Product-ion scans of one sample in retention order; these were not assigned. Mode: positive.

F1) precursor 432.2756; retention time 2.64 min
89.058:151 133.084:266 140.074:23 177.111:153 221.133:34 265.164:35 283.173:24 309.190:31 371.230:41 415.254:999 416.257:152 417.254:26 430.242:27 432.281:360

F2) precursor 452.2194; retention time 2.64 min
118.001:52 150.882:48 151.005:41 217.105:50 241.034:41 246.815:68 259.171:65 288.061:50 393.211:661 394.213:101 399.159:61 400.477:57 441.157:66 452.220:999

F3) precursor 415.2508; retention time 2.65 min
89.058:502 115.957:64 133.085:582 135.093:62 135.109:69 137.070:66 145.058:78 177.113:376 216.125:116 302.129:71 308.853:66 349.064:71 394.057:78 415.256:999

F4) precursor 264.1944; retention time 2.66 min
121.063:77 134.068:64 147.114:69 154.940:130 159.082:66 164.092:61 201.132:138 204.891:74 217.113:66 227.134:69 246.188:619 258.110:64 262.293:69 264.196:999

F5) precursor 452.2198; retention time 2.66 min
99.903:147 175.130:91 180.040:99 190.169:119 196.110:95 257.129:111 258.010:135 258.115:127 259.117:111 350.233:151 352.137:115 382.979:95 393.209:523 452.217:999

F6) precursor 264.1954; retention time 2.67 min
81.068:59 107.047:122 121.067:88 121.102:81 137.000:76 152.893:64 193.980:56 197.036:68 201.122:76 213.986:85 240.882:54 246.186:369 247.182:64 264.197:999

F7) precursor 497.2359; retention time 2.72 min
169.976:42 188.075:38 291.896:43 410.143:53 415.175:58 428.835:40 439.123:54 459.992:40 468.858:40 469.456:39 475.191:56 495.205:81 495.242:278 497.235:999

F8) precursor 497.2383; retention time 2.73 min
437.238:98 495.239:999 497.242:293

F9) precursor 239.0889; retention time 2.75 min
133.065:92 156.055:107 163.076:92 179.082:89 193.068:64 196.138:92 197.026:70 219.878:98 221.132:64 223.144:79 239.087:999

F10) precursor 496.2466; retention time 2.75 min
181.057:43 243.944:52 316.987:48 344.986:51 399.399:52 409.068:45 437.191:51 437.237:251 437.400:48 454.926:49 480.197:59 493.046:48 494.263:54 496.242:999

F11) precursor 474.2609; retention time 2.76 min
89.060:419 99.989:127 104.042:112 133.083:506 163.097:220 177.109:211 221.144:127 235.129:112 309.188:130 371.231:155 388.930:115 407.433:118 459.276:999 460.281:164

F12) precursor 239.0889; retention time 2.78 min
103.977:66 156.889:66 216.018:83 220.096:46 239.087:999

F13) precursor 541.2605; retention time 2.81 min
217.097:46 358.237:43 389.396:50 402.030:58 416.035:40 441.660:45 457.158:58 496.533:50 519.001:43 524.248:64 538.262:46 539.174:45 539.270:171 541.261:999

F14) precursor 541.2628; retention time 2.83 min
174.053:29 175.977:30 210.042:27 254.067:27 255.878:35 340.287:32 359.993:25 361.445:27 384.127:26 459.509:26 481.263:181 482.271:57 539.267:999 541.265:507

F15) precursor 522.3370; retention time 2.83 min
89.059:326 133.085:404 134.085:31 135.104:37 177.113:213 178.118:25 265.172:43 353.214:36 503.306:999 504.308:221 505.309:63 520.254:32 520.334:753 522.334:55

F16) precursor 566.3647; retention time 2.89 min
87.043:45 89.058:343 133.085:280 177.112:138 221.138:43 265.164:46 441.265:26 503.305:37 547.333:645 548.338:134 549.337:52 564.359:999 566.358:56

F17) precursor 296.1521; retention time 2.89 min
115.034:86 133.086:77 177.129:66 178.125:80 196.985:80 230.993:77 259.087:69 264.088:80 267.003:72 270.038:63 272.042:80 294.144:146 296.153:999

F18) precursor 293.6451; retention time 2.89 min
89.059:305 133.074:195 163.032:188 174.073:201 194.960:220 195.097:220 196.080:240 215.049:214 223.055:298 244.131:246 249.117:240 251.082:999 271.131:512 277.096:259

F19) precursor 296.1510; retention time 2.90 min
84.960:64 90.972:85 109.104:88 113.064:97 134.097:70 139.106:82 183.056:70 187.120:88 212.088:79 232.102:70 244.028:73 267.737:70 280.067:70 296.150:999

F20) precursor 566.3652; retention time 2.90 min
87.042:26 89.059:467 90.062:28 131.069:27 133.087:324 177.111:124 221.139:63 265.162:36 327.203:34 547.330:628 548.337:221 549.353:52 564.359:999 566.363:71

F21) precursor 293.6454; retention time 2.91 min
118.084:376 125.118:341 148.055:388 162.064:388 196.027:458 203.115:353 207.054:353 218.097:999 219.021:658 223.010:458 249.120:788 262.984:423 271.133:493 277.095:752

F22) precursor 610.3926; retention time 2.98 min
87.042:26 89.059:217 133.085:361 177.111:111 178.119:34 221.136:54 283.194:24 459.280:24 591.357:492 592.362:122 593.358:24 608.323:42 608.385:999 610.395:51

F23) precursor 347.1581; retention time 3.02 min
90.903:80 118.075:87 136.004:73 147.079:83 176.066:125 182.098:118 198.053:111 204.055:80 245.948:66 249.221:114 275.060:87 281.124:104 337.196:76 347.160:999

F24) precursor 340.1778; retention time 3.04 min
153.023:45 161.066:47 166.086:38 167.037:37 176.907:41 191.002:62 196.128:47 214.103:71 224.938:42 269.012:34 312.133:40 327.067:40 329.688:38 340.181:999

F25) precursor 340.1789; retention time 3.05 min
83.085:28 91.053:31 151.100:36 187.863:40 189.042:26 227.107:38 312.900:31 316.159:38 323.081:35 323.831:31 334.804:30 338.168:73 338.653:27 340.177:999

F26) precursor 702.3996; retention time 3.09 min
141.055:38 281.138:28 369.176:26 406.199:28 454.227:31 509.225:24 542.141:24 572.163:25 630.981:25 644.029:45 645.015:24 653.778:26 700.897:27 702.395:999

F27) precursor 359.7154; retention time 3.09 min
89.057:925 133.088:340 134.091:329 144.076:691 155.102:436 166.088:489 177.113:340 188.102:999 196.017:468 196.091:478 225.072:351 233.066:712 254.151:595 358.178:361

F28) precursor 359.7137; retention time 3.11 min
89.058:772 133.086:314 144.077:308 155.098:203 166.091:337 188.103:261 204.905:244 211.062:221 232.129:267 262.129:238 293.143:290 336.830:232 337.672:319 351.206:999

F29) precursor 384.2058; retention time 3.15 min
133.088:56 166.089:90 207.055:33 230.085:32 232.129:30 263.152:35 288.116:52 329.185:32 342.022:34 361.177:30 362.017:30 373.213:46 373.720:59 384.204:999

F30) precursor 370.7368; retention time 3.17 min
89.059:664 95.082:124 124.080:375 133.084:999 134.085:141 144.074:221 146.088:134 175.093:188 177.112:409 199.128:151 210.112:124 306.043:127 329.722:131 330.971:164

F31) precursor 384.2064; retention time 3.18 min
89.057:125 126.088:64 135.095:75 177.110:82 204.070:55 210.113:98 232.132:62 276.163:71 284.927:66 319.199:55 319.719:55 374.050:78 382.690:62 384.207:999

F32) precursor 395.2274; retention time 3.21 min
89.058:577 133.085:999 144.075:771 153.081:88 166.089:151 177.110:371 188.103:428 193.113:91 210.116:325 221.140:180 254.142:94 280.096:114 315.039:97 384.225:131

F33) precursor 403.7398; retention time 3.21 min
89.059:864 133.087:576 144.077:378 166.088:291 188.103:378 210.118:198 221.138:118 232.131:361 251.073:118 262.130:160 276.169:163 303.115:302 322.129:132 395.227:999

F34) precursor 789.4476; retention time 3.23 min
89.058:35 155.068:32 269.931:35 362.143:37 430.003:41 481.762:39 495.130:29 528.160:34 535.073:38 568.522:29 754.256:29 785.501:53 786.510:32 789.448:999

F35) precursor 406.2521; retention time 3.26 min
80.054:119 89.058:999 90.061:99 102.068:218 124.080:82 131.070:96 133.084:700 146.089:146 155.098:260 164.102:146 168.107:171 177.112:517 221.138:205 403.711:89

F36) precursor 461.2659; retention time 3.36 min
89.058:999 124.080:152 133.085:507 144.075:227 166.089:441 177.112:292 188.103:694 210.117:319 221.142:204 232.135:118 254.143:118 283.174:103 353.219:100 461.265:119

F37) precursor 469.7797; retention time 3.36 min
89.058:999 92.079:250 133.086:699 166.089:366 177.113:466 210.112:272 221.137:227 222.142:216 254.142:505 448.248:227 450.282:338 450.785:227 461.260:671 461.766:610

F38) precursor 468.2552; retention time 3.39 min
89.057:999 103.038:182 133.083:185 177.113:413 188.106:189 195.088:257 210.113:247 217.106:205 221.155:133 232.138:130 327.209:133 434.474:127 460.292:146 461.771:192

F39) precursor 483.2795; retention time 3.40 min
89.059:903 133.085:999 144.076:181 166.090:565 177.110:439 188.105:385 210.117:227 221.136:333 232.127:156 243.151:136 254.146:116 265.166:139 481.261:96 483.278:125

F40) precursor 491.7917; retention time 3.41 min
89.058:922 133.086:999 144.074:405 166.088:347 177.111:297 188.106:235 199.049:228 210.119:189 232.129:586 276.153:289 283.196:193 483.280:934 484.288:247 489.214:224

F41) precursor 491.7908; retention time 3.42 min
89.058:576 133.083:548 166.089:586 177.109:528 188.103:999 232.130:538 276.132:384 320.191:365 358.935:355 394.207:355 453.738:327 483.279:865 483.773:413 490.226:490

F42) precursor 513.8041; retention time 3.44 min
89.057:827 133.087:999 166.086:216 188.102:407 232.128:681 257.080:235 349.186:229 390.013:204 427.298:242 464.652:261 494.304:216 505.198:210 505.308:426 511.167:261

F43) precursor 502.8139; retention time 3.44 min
89.059:999 133.084:957 144.074:318 177.114:229 188.102:691 199.126:406 208.136:223 221.138:511 226.170:167 232.132:377 243.152:272 254.135:183 500.304:478 501.259:691

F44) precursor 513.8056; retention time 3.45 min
80.056:230 89.059:985 95.048:299 133.085:355 166.090:401 177.112:548 188.107:636 243.148:198 254.145:262 276.151:180 505.294:783 505.795:345 506.303:276 513.803:999

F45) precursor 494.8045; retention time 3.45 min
80.054:135 89.060:705 102.067:156 133.083:850 155.097:266 177.114:999 186.128:145 190.122:200 199.127:398 200.128:183 221.139:131 243.154:408 278.960:135 392.284:121

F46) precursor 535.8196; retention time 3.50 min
89.057:524 133.084:999 144.074:218 188.100:175 221.137:262 232.128:184 259.077:189 282.180:179 355.218:252 363.703:257 519.246:301 520.727:179 527.311:640 535.818:480

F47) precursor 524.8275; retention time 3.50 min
89.058:518 111.073:198 131.071:168 133.084:999 177.112:445 178.112:116 210.118:192 221.136:137 232.134:137 243.122:131 254.154:134 377.137:192 517.336:119 523.276:213

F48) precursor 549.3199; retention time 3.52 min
87.042:165 89.058:788 133.084:999 144.077:315 166.090:264 177.113:520 188.104:429 210.117:346 221.139:360 232.132:187 254.142:329 276.160:131 546.286:125 549.317:356

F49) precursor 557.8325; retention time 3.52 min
89.056:816 133.085:708 144.078:290 166.090:382 177.110:275 188.103:454 199.126:296 252.160:321 254.149:658 276.155:443 546.841:301 549.322:841 549.817:408 557.834:999

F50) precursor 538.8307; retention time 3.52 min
87.041:172 89.058:831 91.076:141 102.067:192 117.089:116 124.081:290 133.085:999 146.092:141 177.111:670 178.116:203 199.124:315 221.138:313 243.155:295 283.169:118

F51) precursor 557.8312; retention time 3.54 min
89.057:517 133.086:487 166.090:217 177.107:330 188.103:350 217.104:251 221.142:458 276.151:310 295.700:197 321.699:231 538.332:187 549.316:517 549.813:497 557.831:999

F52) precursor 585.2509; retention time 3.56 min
145.086:23 147.098:21 225.150:22 581.290:25 582.193:22 582.240:32 582.324:999 582.739:40 582.824:478 582.913:51 583.331:232 585.253:182

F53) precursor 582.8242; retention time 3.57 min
89.061:146 133.085:247 149.024:135 188.140:114 189.174:112 194.054:108 507.755:128 558.027:106 571.342:112 571.832:110 572.339:157 579.807:148 580.287:191 582.828:999

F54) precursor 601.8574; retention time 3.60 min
89.059:239 133.084:440 225.075:174 232.132:316 289.180:204 433.972:158 571.831:158 590.866:170 593.345:440 593.839:147 594.353:289 599.222:193 599.895:147 601.857:999

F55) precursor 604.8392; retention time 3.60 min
89.060:295 131.069:142 133.084:260 144.078:115 155.066:103 177.111:332 188.106:181 571.331:122 593.346:354 593.855:109 594.365:101 601.855:293 602.863:237 604.844:999

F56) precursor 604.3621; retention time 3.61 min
80.056:134 89.059:999 124.080:106 133.085:401 166.088:198 177.112:615 199.125:242 221.135:270 243.152:331 389.230:131 436.266:111 594.858:153 601.846:223 602.386:139

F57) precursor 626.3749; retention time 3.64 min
89.058:112 133.085:210 155.103:37 177.111:122 221.139:71 243.159:40 245.936:54 541.001:57 615.869:38 622.025:39 623.031:999 623.876:117 624.038:277 624.370:74

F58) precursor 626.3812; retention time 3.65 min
87.043:34 89.059:169 133.085:230 177.111:145 221.137:57 265.165:38 309.952:36 478.988:46 541.014:69 559.032:44 623.031:999 623.891:42 624.034:359 624.374:55

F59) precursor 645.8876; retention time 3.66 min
89.058:184 133.087:309 177.112:136 199.098:122 254.133:113 353.213:192 464.272:147 504.279:113 634.887:108 637.369:232 637.877:303 643.404:204 644.013:374 645.884:999

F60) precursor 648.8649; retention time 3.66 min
89.058:227 133.086:277 149.022:117 177.113:265 233.142:81 254.144:127 289.160:83 298.173:73 465.254:75 578.936:85 637.390:244 637.870:361 645.880:330 648.865:999

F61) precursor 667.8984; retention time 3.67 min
89.060:184 133.085:134 134.089:99 188.076:189 193.050:291 410.235:108 626.066:117 637.757:128 656.907:192 659.394:387 659.889:285 665.156:105 665.418:230 667.895:999

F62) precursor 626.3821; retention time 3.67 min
89.058:58 124.079:58 155.099:50 245.937:55 287.944:57 290.919:73 351.949:51 476.993:71 478.985:89 541.004:77 559.017:83 622.032:101 623.033:999 624.032:282

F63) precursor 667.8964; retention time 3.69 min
89.058:639 133.085:947 145.078:319 177.113:556 244.095:381 252.166:319 254.137:371 405.753:330 622.039:391 625.059:350 659.383:999 659.877:525 665.417:577 667.902:896

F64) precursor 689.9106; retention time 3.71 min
80.055:174 89.060:303 133.087:388 177.117:415 180.097:143 191.096:156 200.101:174 210.116:147 325.187:170 361.132:201 448.112:147 452.260:147 687.921:227 689.907:999

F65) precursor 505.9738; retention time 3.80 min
80.054:162 89.059:999 90.064:141 102.067:474 124.078:205 133.087:467 134.092:91 155.098:463 177.112:582 188.108:116 199.127:157 221.142:196 503.286:82 504.282:85

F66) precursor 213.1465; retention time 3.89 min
114.950:74 125.990:60 126.091:74 132.965:55 138.053:53 174.992:121 180.044:79 195.121:108 200.860:92 207.017:87 208.068:68 213.145:999

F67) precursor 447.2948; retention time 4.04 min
109.098:39 115.078:60 115.999:39 138.090:43 140.932:48 299.070:40 305.189:45 341.229:42 363.689:52 380.210:41 430.331:116 431.312:52 445.257:60 447.295:999

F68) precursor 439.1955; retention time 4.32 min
83.084:72 212.936:92 220.046:115 244.168:107 319.149:112 353.205:104 358.099:83 371.955:83 380.198:81 391.859:170 403.286:86 414.675:81 436.239:127 439.196:999

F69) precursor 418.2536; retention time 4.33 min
153.007:770 219.109:416 225.964:437 242.124:458 263.114:479 299.023:395 301.142:437 313.209:603 350.113:500 356.902:645 371.242:999 374.036:666 376.013:479 416.189:479

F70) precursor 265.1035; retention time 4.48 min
136.926:60 142.962:82 157.999:52 166.022:52 187.009:60 187.055:74 199.086:52 222.968:74 223.064:99 252.931:55 253.139:68 262.146:68 263.158:90 265.102:999

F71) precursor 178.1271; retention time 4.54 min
119.047:999 163.026:338 173.967:353

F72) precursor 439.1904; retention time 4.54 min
97.068:160 133.090:110 143.885:176 167.999:100 177.128:233 216.747:90 253.143:100 338.697:87 340.146:97 379.173:170 382.745:130 421.289:90 437.184:113 439.189:999

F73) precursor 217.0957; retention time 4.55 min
133.929:805 174.186:870 174.948:580 195.027:677 207.107:999

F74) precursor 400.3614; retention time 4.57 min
157.084:20 161.127:19 168.107:19 187.149:21 203.080:21 238.090:16 251.163:21 266.220:17 287.923:17 355.986:21 382.001:23 385.033:18 398.344:156 400.358:999

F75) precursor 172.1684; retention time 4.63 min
90.900:79 120.980:63 131.930:193 143.087:66 148.016:85 149.941:82 150.013:71 153.093:50 167.949:45 172.167:999

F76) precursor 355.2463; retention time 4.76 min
143.084:54 245.137:80 269.130:63 273.873:49 275.202:60 278.148:49 287.886:57 297.128:69 332.866:77 335.109:63 339.226:77 355.247:999

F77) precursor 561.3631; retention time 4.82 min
173.003:75 176.024:78 245.147:78 370.166:94 396.189:91 421.231:87 470.219:75 505.221:81 519.014:81 539.319:97 558.420:100 559.007:81 559.426:94 561.362:999

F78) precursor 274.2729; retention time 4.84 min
109.102:777 145.122:555 152.971:555 167.152:999 238.222:749 242.135:694 252.901:860

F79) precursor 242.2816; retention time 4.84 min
85.104:59 95.082:34 107.082:36 123.114:47 141.124:53 165.125:65 181.160:57 197.143:59 242.285:999

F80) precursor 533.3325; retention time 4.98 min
137.093:32 139.110:37 140.077:63 163.144:39 233.187:32 270.923:45 282.181:42 283.250:55 332.188:32 448.046:44 487.090:49 487.324:143 502.058:54 533.328:999

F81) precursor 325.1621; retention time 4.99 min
81.067:78 114.028:21 123.115:159 124.117:23 183.137:80 210.921:23 263.163:36 263.889:24 265.139:176 266.139:40 303.186:21 307.103:24 323.185:134 325.163:999

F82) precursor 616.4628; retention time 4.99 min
175.131:212 232.922:220 245.942:170 246.919:417 247.929:315 289.945:257 291.939:162 331.954:362 349.970:170 414.966:172 540.000:280 558.015:215 599.443:165 616.464:999

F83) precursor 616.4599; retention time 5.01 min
117.092:333 175.132:296 225.926:439 245.939:507 247.935:449 265.947:338 287.949:455 289.943:291 331.950:444 351.956:386 413.977:370 539.994:529 599.441:296 616.468:999

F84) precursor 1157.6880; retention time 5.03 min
212.168:311 214.081:131 356.215:129 425.243:356 443.248:304 488.271:190 538.324:375 539.321:175 601.367:185 669.418:227 670.423:121 945.530:368 946.527:152 1157.684:999

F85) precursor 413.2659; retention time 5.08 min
89.056:37 130.074:43 171.109:55 270.195:43 287.163:39 314.272:39 323.192:40 351.173:73 377.152:37 391.143:52 411.134:44 411.197:57 411.322:36 413.267:999

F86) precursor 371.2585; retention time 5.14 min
145.099:137 147.116:346 159.117:116 165.126:91 185.128:122 199.148:87 211.147:145 213.167:96 227.145:84 307.242:104 325.251:719 326.258:159 353.247:234 371.259:999

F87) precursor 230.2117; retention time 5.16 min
83.083:103 91.050:74 121.099:65 137.130:94 161.129:55 202.215:407 204.968:68 211.083:84 212.204:136 230.212:999

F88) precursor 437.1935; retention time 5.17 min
87.047:30 135.082:29 136.089:34 238.148:35 303.078:28 369.925:29 391.142:42 394.145:36 409.152:45 413.131:52 414.164:36 425.178:36 435.325:32 437.196:999

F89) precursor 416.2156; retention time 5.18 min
87.041:24 103.037:35 107.086:37 119.084:999 120.087:61 135.080:240 147.112:26 156.109:34 298.099:24 357.139:53 389.203:24 391.141:41 409.151:53 414.284:32

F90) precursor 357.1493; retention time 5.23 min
85.097:79 90.975:76 115.056:86 137.130:70 161.084:51 179.018:89 185.135:57 205.018:95 314.104:76 323.244:70 332.193:67 339.234:63 355.249:67 357.150:999

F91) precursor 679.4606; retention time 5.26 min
83.049:23 172.039:30 177.115:16 336.167:34 357.146:27 374.322:18 389.225:19 458.514:16 658.370:22 670.943:18 676.431:22 676.496:18 677.520:22 679.461:999

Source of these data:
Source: Homo sapiens
Mass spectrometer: maXis impact HD
Extract: 90% ethanol-water
Material: stool (fecal swab)
Method: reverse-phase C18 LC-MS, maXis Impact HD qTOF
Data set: American Gut Phase 1 - Metabolomics
